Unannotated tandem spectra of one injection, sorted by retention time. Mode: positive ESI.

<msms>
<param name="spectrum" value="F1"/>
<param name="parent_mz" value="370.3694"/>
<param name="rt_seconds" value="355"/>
<Mz>98.9713 132.0805 147.1159 163.1546 213.0472 249.1020 272.9786 354.2738 368.1467 370.3656</Mz>
<relInt>7 7 11 7 7 12 8 7 9 100</relInt>
</msms>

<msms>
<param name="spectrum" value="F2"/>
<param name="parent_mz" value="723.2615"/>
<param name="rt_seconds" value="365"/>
<Mz>105.0326 169.0503 199.1266 262.0627 365.1356 381.1070 382.1132 383.1044 401.2194 419.2140</Mz>
<relInt>5 5 5 5 7 100 27 17 5 5</relInt>
</msms>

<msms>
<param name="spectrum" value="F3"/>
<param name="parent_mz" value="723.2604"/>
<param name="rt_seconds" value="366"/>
<Mz>97.0718 338.0398 365.1335 379.1587 381.1082 382.1101 383.1073 423.9616 703.3059 720.4982</Mz>
<relInt>6 6 10 6 100 22 24 5 5 5</relInt>
</msms>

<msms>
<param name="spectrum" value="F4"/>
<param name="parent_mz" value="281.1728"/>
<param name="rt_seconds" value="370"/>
<Mz>112.1188 123.1144 125.1323 139.1086 145.0638 168.1133 237.2235 263.2338 279.2285 281.1750</Mz>
<relInt>48 58 48 46 50 52 100 90 65 88</relInt>
</msms>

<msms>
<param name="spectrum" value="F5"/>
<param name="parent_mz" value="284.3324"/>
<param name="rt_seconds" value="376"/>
<Mz>93.0689 105.0693 111.0435 135.1161 139.1203 173.0415 205.1985 265.2508 275.1475 284.3291</Mz>
<relInt>4 4 3 7 4 4 4 6 4 100</relInt>
</msms>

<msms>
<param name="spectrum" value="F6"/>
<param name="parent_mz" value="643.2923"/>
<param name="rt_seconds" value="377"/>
<Mz>253.0707 255.2300 297.2481 301.1320 319.2204 349.1383 365.1348 366.1391 367.1027 368.1080</Mz>
<relInt>14 13 8 11 10 8 100 29 27 8</relInt>
</msms>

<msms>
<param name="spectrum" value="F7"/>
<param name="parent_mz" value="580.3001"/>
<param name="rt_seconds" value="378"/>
<Mz>165.0546 190.1159 239.2340 279.1725 301.1397 302.1439 303.1453 319.1527 403.1934 578.3332</Mz>
<relInt>3 3 3 3 100 25 13 5 3 3</relInt>
</msms>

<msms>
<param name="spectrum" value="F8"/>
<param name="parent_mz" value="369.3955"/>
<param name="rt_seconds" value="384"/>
<Mz>121.0648 213.9942 315.7845 324.3250 325.3280 333.1448 345.2148 351.1708 355.1110 367.2535</Mz>
<relInt>10 9 9 100 19 10 12 9 14 12</relInt>
</msms>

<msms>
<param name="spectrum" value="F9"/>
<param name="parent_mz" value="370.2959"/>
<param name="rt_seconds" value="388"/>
<Mz>99.0821 118.0800 121.0627 165.0896 227.1243 228.1306 265.1455 295.1882 324.3246 325.3268</Mz>
<relInt>18 18 31 19 96 30 17 16 100 21</relInt>
</msms>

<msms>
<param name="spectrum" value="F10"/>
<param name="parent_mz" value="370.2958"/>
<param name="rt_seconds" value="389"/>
<Mz>109.0975 118.9782 121.0627 131.0815 159.9637 165.0882 227.1271 324.2420 324.3249 335.1365</Mz>
<relInt>15 12 27 12 24 13 58 13 100 13</relInt>
</msms>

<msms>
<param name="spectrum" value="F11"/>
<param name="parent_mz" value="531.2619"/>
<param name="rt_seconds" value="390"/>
<Mz>107.0492 133.0855 142.9387 219.0642 223.1320 265.2134 299.9243 523.3487 529.3551 531.2568</Mz>
<relInt>8 14 12 8 8 8 8 13 14 100</relInt>
</msms>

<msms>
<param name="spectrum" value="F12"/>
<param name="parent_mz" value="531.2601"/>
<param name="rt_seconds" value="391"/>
<Mz>172.9867 229.1503 243.1510 283.1691 295.1950 423.2621 451.3576 501.9718 529.3492 531.2566</Mz>
<relInt>9 10 11 10 10 13 11 10 13 100</relInt>
</msms>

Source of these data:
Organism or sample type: Homo sapiens
Mass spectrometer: maXis
Material: skin swab
Dataset: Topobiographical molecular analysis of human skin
